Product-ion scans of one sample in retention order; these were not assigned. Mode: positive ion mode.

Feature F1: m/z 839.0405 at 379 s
-----
338.0564(30)
356.9773(23)
393.0142(21)
406.8635(34)
408.8988(42)
409.9923(29)
421.0145(33)
422.9755(48)
439.0307(28)
450.9878(73)
453.0211(100)
454.9359(29)
578.0759(22)
779.2864(21)
792.3169(23)
801.1685(20)
819.2036(57)
819.4301(24)
820.1045(47)
820.3892(29)
821.3219(90)
822.2812(50)
-----

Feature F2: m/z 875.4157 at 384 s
-----
401.9961(33)
402.9489(27)
403.9885(19)
419.9669(26)
420.9209(49)
446.9826(29)
448.9939(22)
462.9907(42)
464.9622(75)
465.9502(40)
579.0607(29)
813.1960(70)
814.2468(36)
815.2739(22)
831.2783(100)
832.2444(53)
845.2149(21)
846.2230(29)
855.3146(32)
856.2806(46)
857.3284(93)
858.2576(32)
-----

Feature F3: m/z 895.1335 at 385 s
-----
420.9857(20)
432.9261(33)
435.0127(20)
448.9282(37)
451.0154(56)
463.0336(20)
464.9288(33)
465.9565(22)
467.0198(100)
467.9453(29)
482.9528(18)
484.9614(29)
649.0844(24)
650.0455(21)
709.1537(54)
710.1462(19)
832.2702(19)
864.2013(17)
875.2910(99)
875.4749(18)
876.2832(92)
877.3253(49)
-----

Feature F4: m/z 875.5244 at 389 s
-----
402.8901(22)
403.9181(15)
420.9197(25)
430.9818(21)
432.9901(15)
433.9638(20)
446.9225(24)
447.9215(20)
448.9178(19)
462.9519(17)
463.9947(20)
464.9761(50)
465.9512(58)
813.1810(44)
814.2347(15)
831.2595(32)
833.2962(19)
845.2776(48)
846.2848(16)
856.2603(100)
857.2615(64)
858.2471(54)
-----

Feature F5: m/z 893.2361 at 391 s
-----
404.9404(14)
433.0117(31)
435.0753(12)
446.9275(26)
447.8953(20)
449.0078(73)
450.9559(21)
462.9701(17)
464.9292(32)
465.9302(13)
467.0637(100)
468.0241(17)
480.8828(16)
482.9455(26)
858.3091(14)
862.2102(15)
863.2876(11)
872.8882(11)
873.1459(25)
874.2714(53)
875.2182(46)
876.2848(27)
-----

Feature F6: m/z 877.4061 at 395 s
-----
404.0004(13)
404.9935(18)
430.9986(18)
432.9551(41)
446.9652(15)
448.0242(18)
448.9471(94)
449.9958(18)
450.9778(33)
464.9295(38)
465.9602(26)
467.0373(100)
468.0115(18)
468.9882(14)
833.2710(17)
840.3806(13)
846.2355(16)
847.1715(16)
857.2806(34)
858.2878(67)
859.2894(92)
860.2246(60)
-----

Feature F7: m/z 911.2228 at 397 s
-----
392.9896(12)
421.0239(15)
421.8966(12)
438.8799(13)
451.0175(29)
464.9434(28)
467.0008(100)
480.9622(23)
481.9775(11)
482.9811(26)
727.1735(16)
849.2778(13)
864.1329(14)
865.3539(14)
866.1210(13)
874.2921(16)
875.2720(21)
876.3436(11)
891.2443(47)
892.2961(57)
893.1870(44)
894.2582(16)
-----

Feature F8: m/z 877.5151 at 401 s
-----
420.9230(14)
430.9084(10)
432.9510(45)
434.0585(8)
435.0500(7)
447.0467(14)
448.9740(46)
449.9093(24)
450.9877(22)
464.9498(19)
465.9583(26)
467.0117(100)
468.0098(13)
833.0775(7)
833.4118(6)
834.2486(9)
841.2631(10)
842.2838(11)
857.2576(22)
858.2841(58)
859.3336(59)
860.3450(56)
-----

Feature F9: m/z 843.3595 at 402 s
-----
388.8567(7)
406.0478(4)
431.0107(7)
432.9781(100)
433.9398(27)
438.8835(7)
448.9128(25)
457.9813(4)
498.9593(6)
704.0858(5)
798.2659(5)
799.1791(6)
807.4695(4)
808.1431(4)
809.2352(4)
815.2652(4)
823.3123(10)
824.2380(22)
825.3111(20)
825.4562(6)
826.4145(9)
827.3035(5)
-----

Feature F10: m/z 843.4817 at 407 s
-----
423.0265(5)
430.8715(7)
432.9752(100)
433.9825(17)
434.9528(5)
441.0581(13)
441.9747(6)
444.8515(5)
457.0218(7)
463.1172(5)
470.8873(8)
798.2197(5)
799.4669(6)
807.2183(6)
823.3985(5)
824.0087(9)
824.2829(15)
825.2729(19)
825.3987(5)
826.0604(9)
826.3085(23)
827.3573(5)
-----

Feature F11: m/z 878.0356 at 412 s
-----
300.1087(12)
432.9726(40)
434.0320(25)
435.0603(32)
448.9901(32)
449.9297(25)
450.8403(14)
464.9817(35)
465.9593(53)
466.9203(66)
467.9745(37)
468.9301(20)
840.2307(22)
841.2770(20)
842.2582(20)
843.3862(18)
858.2150(83)
858.9308(15)
859.2712(100)
859.9984(34)
860.2601(38)
861.2577(58)
-----

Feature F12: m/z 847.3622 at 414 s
-----
340.0149(11)
418.9306(22)
420.9541(10)
432.9854(40)
433.9549(27)
434.9492(100)
435.9716(47)
436.8722(13)
437.0390(14)
446.9110(12)
449.0410(12)
450.0245(20)
451.0364(39)
451.9304(10)
465.2153(11)
691.1466(11)
748.2881(13)
784.2623(13)
827.3309(12)
828.3047(38)
829.2292(23)
830.1392(34)
-----

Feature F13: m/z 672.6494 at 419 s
-----
240.9155(15)
270.9527(20)
271.9923(24)
272.9963(18)
286.9900(17)
301.0345(18)
303.0535(20)
315.0258(19)
315.9837(21)
317.0518(24)
319.0439(16)
329.0631(48)
346.9598(51)
348.0419(25)
356.9211(17)
374.9549(40)
392.9835(100)
394.0559(26)
415.8031(15)
594.1117(21)
636.0657(15)
654.2262(71)
-----

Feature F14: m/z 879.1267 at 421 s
-----
432.9670(17)
434.0056(13)
434.9867(18)
448.9572(36)
449.9496(16)
451.0007(21)
464.9996(17)
465.9756(75)
466.9637(90)
467.9293(26)
841.1830(22)
841.9212(14)
842.2867(27)
843.2797(54)
844.3077(13)
859.2679(100)
859.6002(19)
860.2584(96)
860.6099(21)
860.7968(15)
861.3286(94)
862.2557(26)
-----

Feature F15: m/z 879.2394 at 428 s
-----
418.9680(10)
433.0074(16)
434.9290(14)
436.9778(13)
439.9311(8)
449.0644(12)
450.9828(15)
452.9924(9)
463.0394(12)
465.0171(21)
465.9458(42)
466.9490(71)
467.9610(13)
468.9624(19)
815.3951(10)
834.1919(10)
844.3064(11)
859.3056(53)
859.9050(11)
860.2879(76)
861.3088(100)
862.2488(45)
-----

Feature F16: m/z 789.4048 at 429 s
-----
361.0049(20)
376.8979(19)
377.9336(23)
391.8035(18)
394.9400(45)
399.0857(20)
414.0503(20)
436.9969(27)
466.9637(18)
688.3595(22)
744.3861(22)
745.2092(27)
747.1668(32)
752.2102(28)
753.3060(40)
754.3236(24)
757.1789(30)
770.2610(58)
771.3086(100)
772.2420(99)
772.4456(28)
773.3640(28)
-----

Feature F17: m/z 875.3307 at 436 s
-----
403.9779(19)
417.0663(21)
420.9568(18)
432.9558(23)
446.9215(18)
463.0182(40)
464.9556(52)
465.9449(44)
466.9491(24)
813.2880(28)
831.2120(34)
832.2546(16)
833.2515(32)
837.2730(14)
839.2859(19)
840.2994(16)
855.2738(55)
856.2391(59)
856.5170(15)
857.2277(82)
858.2442(100)
858.4465(14)
-----

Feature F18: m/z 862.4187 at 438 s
-----
389.0612(11)
407.0344(9)
417.0054(7)
431.0201(8)
432.9959(83)
433.9868(28)
435.0074(84)
436.0138(25)
447.9275(8)
449.0210(100)
450.0165(42)
451.0113(82)
452.0018(20)
453.0233(7)
465.0227(7)
465.9604(8)
817.2087(11)
841.9484(7)
842.2781(19)
843.3017(24)
844.3187(25)
845.2739(20)
-----

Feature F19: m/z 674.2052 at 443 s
-----
229.9747(14)
242.9541(81)
253.9486(19)
258.9877(20)
330.9723(56)
333.1159(22)
346.9325(21)
349.0372(31)
353.0765(16)
375.0700(28)
377.0100(59)
392.9638(30)
394.0044(15)
395.0064(20)
413.9804(18)
638.1801(36)
654.2067(47)
655.2737(49)
656.2224(100)
656.9597(15)
657.1697(26)
657.3893(24)
-----

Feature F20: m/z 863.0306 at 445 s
-----
388.9243(12)
407.0319(16)
430.9706(15)
432.9864(66)
433.9937(11)
435.0160(76)
435.9478(17)
436.9925(29)
446.9449(11)
448.9787(27)
451.0210(100)
452.0658(24)
453.0619(31)
459.0196(13)
820.3627(7)
825.3315(14)
843.0505(7)
843.3398(24)
844.2405(35)
845.2115(24)
845.4081(7)
846.2385(9)
-----

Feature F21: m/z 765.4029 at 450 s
-----
296.9958(22)
310.9996(27)
342.0544(45)
388.0125(29)
392.9916(78)
394.0273(35)
423.9930(64)
425.0321(26)
455.0582(76)
509.2387(38)
523.1744(26)
524.3558(24)
582.3195(34)
583.1449(26)
600.2464(100)
601.1524(24)
620.2559(33)
638.2133(92)
666.2773(23)
745.2377(31)
746.3330(34)
747.2874(43)
-----

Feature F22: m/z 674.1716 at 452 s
-----
242.9835(39)
243.9401(18)
272.9918(18)
275.0579(16)
279.8522(17)
285.0182(23)
291.0074(21)
302.9597(26)
304.9943(18)
331.0478(21)
335.0441(19)
347.0075(23)
348.9379(28)
359.1002(34)
375.9755(28)
377.0047(53)
377.9733(21)
392.9933(44)
654.1015(18)
655.2215(23)
656.1134(100)
657.2181(61)
-----

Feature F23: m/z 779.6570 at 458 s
-----
297.0113(37)
311.0634(14)
353.0100(20)
358.1252(41)
384.0414(14)
386.0908(12)
422.0047(12)
424.1225(31)
425.0331(11)
469.1036(24)
523.1930(95)
524.1736(30)
535.1674(19)
541.1901(33)
551.1870(23)
603.2073(26)
634.2510(100)
635.2743(13)
652.2531(25)
662.3080(12)
761.3625(29)
762.3408(11)
-----

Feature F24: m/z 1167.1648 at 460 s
-----
436.0769(7)
447.1283(7)
449.0393(6)
463.1190(5)
547.1455(16)
558.2311(28)
559.2373(8)
596.2744(8)
642.3348(40)
643.3155(13)
740.3187(10)
753.3701(87)
754.3588(36)
771.3687(26)
772.3641(9)
801.4012(15)
802.4515(6)
927.5305(6)
971.5505(100)
972.5090(50)
973.5083(10)
1148.6653(5)
-----

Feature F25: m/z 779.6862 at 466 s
-----
296.9848(40)
353.0255(20)
358.0721(38)
377.0952(14)
384.0569(17)
421.9569(12)
424.0690(34)
469.1149(26)
523.1972(100)
524.1948(24)
541.1684(19)
551.2015(23)
603.2646(27)
604.2185(12)
634.2495(76)
635.2454(16)
646.1605(20)
652.2372(26)
653.2966(13)
662.2700(13)
760.2989(17)
761.3226(35)
-----

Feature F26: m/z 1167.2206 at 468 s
-----
436.0791(5)
447.1183(9)
449.0647(5)
547.1276(13)
548.2206(5)
558.2057(28)
559.1736(6)
576.2178(7)
596.2583(6)
642.3169(37)
643.2466(11)
740.3397(9)
753.3577(80)
754.3782(28)
771.3936(33)
772.3542(10)
801.3871(19)
927.5473(7)
971.5604(100)
972.5503(43)
973.5237(9)
1148.6637(5)
-----

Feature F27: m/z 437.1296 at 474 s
-----
158.8961(4)
174.8327(5)
242.9904(21)
254.9281(10)
266.9575(6)
267.9284(13)
284.0529(10)
302.8994(100)
303.0088(18)
303.8035(7)
316.0205(5)
321.8919(4)
349.8336(8)
352.8924(3)
367.0849(7)
374.9223(2)
391.0186(54)
392.0527(16)
407.0440(16)
418.3033(29)
418.8040(8)
419.0332(11)
-----

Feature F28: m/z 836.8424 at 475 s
-----
405.0419(4)
417.0642(5)
421.0021(6)
423.0026(3)
430.9911(3)
433.9699(2)
435.0540(3)
436.9886(100)
437.9622(7)
438.2355(2)
438.9172(4)
439.9535(3)
440.9772(8)
442.9418(2)
799.3800(2)
800.2676(2)
800.5109(3)
817.3846(11)
818.2562(17)
818.5361(4)
819.2984(7)
820.3047(4)
-----

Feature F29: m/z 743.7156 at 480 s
-----
219.0217(26)
318.0715(57)
319.1759(19)
348.9142(25)
355.0151(24)
395.1114(48)
405.9596(23)
416.9824(41)
422.9142(100)
485.0845(21)
512.0613(22)
672.3032(19)
675.2208(57)
700.3608(34)
707.3659(23)
713.0231(23)
724.6179(19)
725.2723(73)
726.1832(58)
726.6191(22)
727.1479(42)
727.3242(25)
-----

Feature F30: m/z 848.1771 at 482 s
-----
356.0414(10)
388.9897(11)
389.9970(10)
390.9978(11)
404.9359(21)
405.9557(10)
406.9465(20)
407.9495(8)
416.9868(15)
432.9212(10)
449.9375(15)
450.9745(72)
451.9666(34)
452.9588(68)
453.9651(15)
483.1371(100)
620.2896(18)
809.2742(13)
827.3169(57)
828.3224(41)
829.3267(41)
830.2800(17)
-----

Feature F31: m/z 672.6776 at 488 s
-----
213.8730(2)
214.0423(2)
214.9666(2)
226.9546(4)
228.9218(3)
242.2718(3)
253.8637(4)
270.9606(4)
292.9879(3)
301.9033(21)
302.9859(4)
359.1117(3)
375.0109(6)
392.9932(100)
393.9631(25)
400.9557(4)
413.9953(3)
550.9911(2)
556.1447(2)
624.1781(3)
654.2650(6)
656.1273(4)
-----

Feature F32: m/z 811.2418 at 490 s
-----
370.9537(3)
373.0348(3)
395.0566(3)
413.0362(2)
415.0174(26)
415.9599(6)
416.9958(100)
418.0070(12)
419.0257(4)
716.4339(3)
738.2883(2)
756.3019(2)
769.3676(3)
773.4306(2)
775.1133(2)
791.3167(6)
792.4117(4)
793.3676(9)
794.2487(4)
-----

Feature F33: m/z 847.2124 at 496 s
-----
299.9300(10)
300.9772(9)
388.9339(9)
405.0283(11)
405.9495(44)
406.9882(30)
408.0043(9)
432.9738(12)
448.9655(11)
449.9366(47)
450.9425(100)
451.9482(44)
452.9974(14)
483.1414(23)
692.2181(12)
714.3050(18)
715.2885(14)
789.2934(10)
801.3841(9)
803.3236(16)
827.3002(15)
829.3076(21)
-----

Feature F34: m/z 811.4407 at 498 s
-----
275.0204(10)
302.9942(6)
353.8856(9)
373.0494(13)
396.8506(11)
415.0534(13)
416.9752(100)
417.9853(13)
418.9517(6)
431.9626(7)
461.0372(7)
571.3038(6)
597.3677(8)
689.2953(6)
690.0846(6)
775.2476(6)
776.1653(10)
791.3783(12)
792.3567(32)
793.2596(34)
794.2482(13)
795.3177(10)
-----

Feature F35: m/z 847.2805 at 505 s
-----
348.9216(11)
356.0563(13)
403.8918(12)
404.9377(13)
405.9457(69)
406.9382(52)
407.9344(28)
448.9846(18)
449.9159(46)
450.9151(100)
451.8961(38)
452.9237(17)
454.9783(21)
483.1390(45)
714.2067(22)
715.2594(11)
787.2422(11)
803.3723(14)
827.2857(40)
828.2606(32)
829.3191(25)
830.3525(21)
-----

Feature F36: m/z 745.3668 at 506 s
-----
299.9064(14)
331.0083(33)
331.9799(18)
347.8900(33)
348.9504(77)
349.9885(11)
350.9254(13)
361.9599(14)
405.9306(100)
406.9504(47)
407.9242(12)
418.9739(17)
431.9434(10)
449.9282(38)
450.9050(25)
451.9602(64)
452.9111(33)
701.2095(11)
725.2650(13)
726.2281(97)
727.1898(58)
728.2792(15)
-----

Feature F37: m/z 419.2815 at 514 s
-----
146.0215(3)
183.9393(46)
184.9079(11)
196.7753(10)
196.9791(11)
197.9281(11)
210.9501(13)
228.9891(3)
267.0070(25)
267.9819(100)
268.9644(50)
270.9888(2)
281.9283(7)
335.0061(4)
339.0573(6)
362.0529(11)
373.1046(19)
374.9619(31)
-----

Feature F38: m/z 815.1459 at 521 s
-----
268.1156(6)
339.0121(5)
341.9599(5)
371.9907(5)
406.8825(6)
416.9430(17)
417.8999(6)
419.0100(100)
419.9913(15)
421.0123(7)
443.0132(5)
521.1781(6)
528.3036(5)
724.1183(10)
732.0521(5)
732.2120(5)
769.1361(5)
795.3589(14)
796.1930(16)
796.3724(7)
797.3194(17)
798.4517(8)
-----

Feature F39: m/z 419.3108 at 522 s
-----
183.8337(58)
211.9908(18)
247.0790(11)
268.0525(41)
268.7700(37)
269.8641(48)
357.0532(68)
373.1486(100)
375.0523(22)
400.0247(44)
400.9318(45)
403.0511(7)
-----

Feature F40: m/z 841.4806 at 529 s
-----
255.0374(4)
279.0678(2)
339.0691(3)
375.0123(3)
392.9562(7)
473.0526(3)
671.2671(6)
689.2067(4)
701.2070(4)
703.1848(18)
797.2850(5)
798.3317(4)
799.2959(10)
803.3894(4)
804.4124(2)
805.3640(100)
806.3610(57)
821.3123(9)
822.3381(9)
823.3521(85)
823.8470(4)
824.3446(34)
-----

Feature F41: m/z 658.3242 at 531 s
-----
261.8041(23)
275.9913(20)
292.1783(31)
336.9701(27)
360.9953(25)
376.9346(42)
377.9663(72)
378.9930(100)
382.0843(20)
414.0082(57)
490.2408(25)
563.2411(22)
592.3811(38)
596.1191(42)
597.2386(43)
597.9905(20)
608.2400(26)
621.5172(42)
639.2235(72)
640.2764(47)
641.2795(39)
642.1264(33)
-----

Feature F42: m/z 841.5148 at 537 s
-----
309.0085(7)
347.0429(10)
356.8967(10)
378.0987(8)
391.0280(7)
392.9234(10)
406.9510(9)
423.9311(7)
441.0452(7)
445.0219(8)
590.8668(7)
671.2319(15)
672.2617(8)
759.4304(8)
805.3281(87)
806.3007(51)
811.2980(8)
822.3844(20)
822.9266(17)
823.3369(100)
823.9645(17)
824.3250(53)
-----

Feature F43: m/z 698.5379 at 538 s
-----
351.1801(64)
400.8171(32)
401.9877(69)
403.9158(47)
405.8657(25)
419.0219(63)
440.8718(37)
451.9301(100)
510.1062(30)
564.1157(30)
578.0219(28)
606.1178(40)
617.1243(30)
640.1147(30)
648.2177(40)
649.1639(60)
650.1910(86)
662.5231(25)
666.0848(34)
679.2230(40)
680.0868(59)
681.2333(39)
-----

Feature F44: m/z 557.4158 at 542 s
-----
160.9964(3)
165.0603(2)
173.1035(4)
177.1187(3)
219.0700(3)
243.0609(22)
243.9980(5)
261.1049(13)
262.0312(3)
279.0795(100)
280.0938(13)
305.0162(4)
403.1490(16)
403.2392(2)
404.1900(5)
429.1525(2)
443.2561(5)
503.2731(5)
521.2728(16)
522.3270(9)
539.3266(22)
540.3315(9)
-----

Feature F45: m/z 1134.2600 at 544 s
-----
545.1736(7)
843.4849(7)
875.4720(9)
894.6007(15)
895.5804(7)
937.4755(8)
938.5477(20)
939.5298(12)
991.7000(8)
1020.5427(8)
1033.7068(7)
1048.5735(22)
1049.5801(11)
1088.6443(42)
1089.6462(56)
1090.6616(26)
1105.7222(100)
1106.6738(76)
1107.6226(17)
1115.6892(41)
1116.6602(33)
1117.6342(16)
-----

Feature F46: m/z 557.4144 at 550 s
-----
166.9595(7)
173.0531(11)
187.0219(12)
251.9281(7)
277.0842(12)
279.1118(100)
280.0139(13)
281.1155(7)
312.0848(10)
317.0529(10)
342.1465(13)
403.0423(10)
404.0226(16)
427.1164(8)
453.3030(11)
501.3966(6)
503.3073(7)
521.0610(7)
521.3046(7)
521.5271(8)
539.3088(48)
541.1727(9)
-----

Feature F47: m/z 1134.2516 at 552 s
-----
894.5873(12)
937.5533(11)
938.5388(17)
939.6277(13)
977.5499(51)
978.6256(31)
991.5540(12)
1005.6240(11)
1033.6121(19)
1034.5813(19)
1048.5896(30)
1049.6145(12)
1088.6448(33)
1089.6494(43)
1090.6741(25)
1105.6713(79)
1106.6909(100)
1107.6555(38)
1108.7352(12)
1115.6421(36)
1116.6104(35)
1117.6604(14)
-----

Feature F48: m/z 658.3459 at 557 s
-----
216.9595(41)
223.9906(25)
244.9596(22)
261.0530(27)
291.0217(32)
320.8969(29)
346.9282(24)
350.9279(29)
363.0902(31)
397.1821(27)
411.7436(22)
414.0502(73)
430.0533(33)
497.0844(25)
556.1467(24)
559.3969(25)
603.6365(24)
613.2899(29)
621.3665(31)
639.3678(94)
640.2047(71)
641.1998(100)
-----

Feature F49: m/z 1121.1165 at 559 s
-----
739.3719(17)
963.6281(76)
964.5947(50)
965.6149(20)
975.5748(24)
976.5006(15)
991.5798(35)
993.6182(13)
1003.5727(27)
1004.5224(17)
1009.5515(12)
1019.6364(15)
1021.5327(79)
1022.5677(50)
1023.6042(29)
1061.5477(25)
1062.5881(17)
1076.6582(14)
1089.6606(21)
1092.6614(100)
1093.6167(54)
1094.5986(22)
-----

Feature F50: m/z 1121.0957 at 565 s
-----
544.2381(10)
739.3757(15)
963.6024(97)
964.6006(60)
965.5958(15)
975.5582(19)
991.5433(37)
992.6077(12)
993.6423(10)
1003.5176(35)
1004.5220(17)
1009.5806(12)
1019.6232(17)
1021.5399(63)
1022.5947(45)
1023.5739(17)
1061.6051(25)
1062.6301(17)
1089.6150(28)
1092.6367(100)
1093.6467(69)
1094.5902(20)
-----

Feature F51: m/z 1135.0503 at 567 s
-----
977.6230(70)
978.6044(46)
979.5970(15)
989.5394(7)
1005.6258(21)
1006.5718(9)
1017.5404(20)
1018.5955(11)
1021.5641(11)
1033.5758(22)
1034.6003(11)
1035.5847(20)
1036.6157(18)
1037.5698(8)
1049.5786(7)
1075.5947(13)
1076.5747(7)
1090.6663(7)
1103.6135(10)
1106.6433(100)
1107.6089(41)
1108.6196(17)
-----

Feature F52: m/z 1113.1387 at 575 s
-----
384.0423(20)
578.2876(9)
582.2615(34)
688.3182(16)
729.3745(8)
733.4340(6)
856.5458(22)
857.4806(10)
858.4178(63)
859.4189(24)
947.5179(38)
948.5051(15)
967.5092(100)
968.4930(52)
969.4932(10)
985.5187(16)
986.5383(8)
1084.7119(6)
1094.6174(36)
1095.6202(23)
1106.6002(8)
1107.5991(7)
-----

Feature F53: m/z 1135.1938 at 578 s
-----
558.2200(17)
753.3949(26)
880.4557(14)
977.5960(100)
978.6175(59)
979.5677(21)
989.5936(25)
1005.6284(41)
1006.6159(22)
1007.5583(24)
1023.6019(14)
1035.5891(78)
1036.5812(73)
1037.5791(25)
1062.6917(20)
1063.6689(17)
1075.6155(17)
1103.6284(20)
1104.6276(17)
1106.6626(82)
1107.6876(42)
1108.6235(17)
-----

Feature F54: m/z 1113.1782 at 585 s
-----
384.1009(19)
554.2015(9)
578.3115(7)
582.2764(15)
688.2841(11)
691.3237(11)
729.3916(10)
856.5358(25)
857.4841(10)
858.4251(56)
859.4464(25)
860.4370(6)
947.4866(25)
948.5358(8)
949.5216(7)
967.5159(100)
968.4808(49)
969.4830(17)
985.4890(17)
986.5170(7)
1094.6456(26)
1095.6438(17)
-----

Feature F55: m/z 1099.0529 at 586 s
-----
370.0825(7)
384.0662(10)
397.0765(8)
469.1298(7)
482.1769(10)
526.2512(16)
550.1826(6)
568.1998(12)
582.2758(7)
592.2737(25)
593.2487(8)
677.3559(20)
705.3840(72)
706.3881(27)
721.3175(14)
870.4635(8)
933.5022(100)
934.4611(26)
953.4886(22)
954.4875(11)
1080.5884(15)
1081.5789(12)
-----

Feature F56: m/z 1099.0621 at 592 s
-----
370.1223(8)
397.0927(8)
465.1101(7)
526.1875(13)
568.2430(10)
578.2074(18)
582.2682(12)
592.2788(23)
593.3258(9)
677.3842(17)
691.3303(9)
705.3777(83)
706.3708(23)
721.3185(23)
870.4626(16)
933.5023(100)
934.4550(22)
953.4653(18)
967.4951(16)
968.5244(8)
981.5654(7)
1080.5627(26)
-----

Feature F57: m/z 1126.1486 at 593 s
-----
578.1632(35)
594.3212(41)
606.1923(31)
620.2972(37)
702.2959(33)
705.4097(46)
733.4164(24)
779.4703(29)
870.4188(52)
871.4891(29)
872.4199(100)
959.4016(28)
960.6049(35)
961.4267(43)
980.4835(31)
981.1993(30)
981.5429(93)
982.5475(26)
997.5361(24)
1108.6464(98)
1109.6948(28)
1112.6157(66)
-----

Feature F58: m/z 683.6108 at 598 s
-----
227.0317(11)
304.9112(16)
331.0101(22)
351.0218(12)
375.0680(14)
389.0219(11)
392.9628(14)
419.9565(18)
434.9854(19)
555.1482(19)
557.0108(25)
557.1985(12)
584.4420(16)
597.1971(100)
598.2111(45)
646.2338(10)
663.9929(14)
664.3392(13)
666.2466(11)
666.4847(16)
667.2265(15)
667.5396(15)
-----

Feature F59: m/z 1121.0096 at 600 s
-----
836.5311(11)
908.4760(12)
963.5683(96)
964.5842(45)
965.6260(14)
991.5919(30)
992.5752(19)
1003.5049(100)
1003.6302(15)
1004.5300(59)
1005.5094(16)
1009.6561(13)
1017.5717(13)
1021.5319(13)
1022.6075(19)
1031.5779(12)
1061.5830(21)
1062.5605(19)
1089.6213(29)
1090.6907(11)
1092.6189(74)
1093.5723(30)
-----

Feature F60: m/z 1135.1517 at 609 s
-----
739.3089(13)
850.5085(11)
922.4996(16)
923.4304(9)
977.6445(82)
978.6424(60)
979.5109(14)
1005.6083(20)
1006.6283(9)
1017.5754(84)
1018.6004(52)
1019.5852(14)
1035.5378(10)
1036.6543(18)
1037.6309(9)
1075.6326(20)
1076.5823(19)
1103.6949(23)
1104.6287(13)
1106.6501(100)
1107.6276(46)
1108.6470(14)
-----

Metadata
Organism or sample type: Fungi
Mass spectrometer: amaZon X
Preparation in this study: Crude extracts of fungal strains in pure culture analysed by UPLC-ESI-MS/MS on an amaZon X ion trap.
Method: UPLC-ESI-MS/MS, amaZon X
Setting: root endosphere isolate
Material: crude extract of pure fungal culture
Project: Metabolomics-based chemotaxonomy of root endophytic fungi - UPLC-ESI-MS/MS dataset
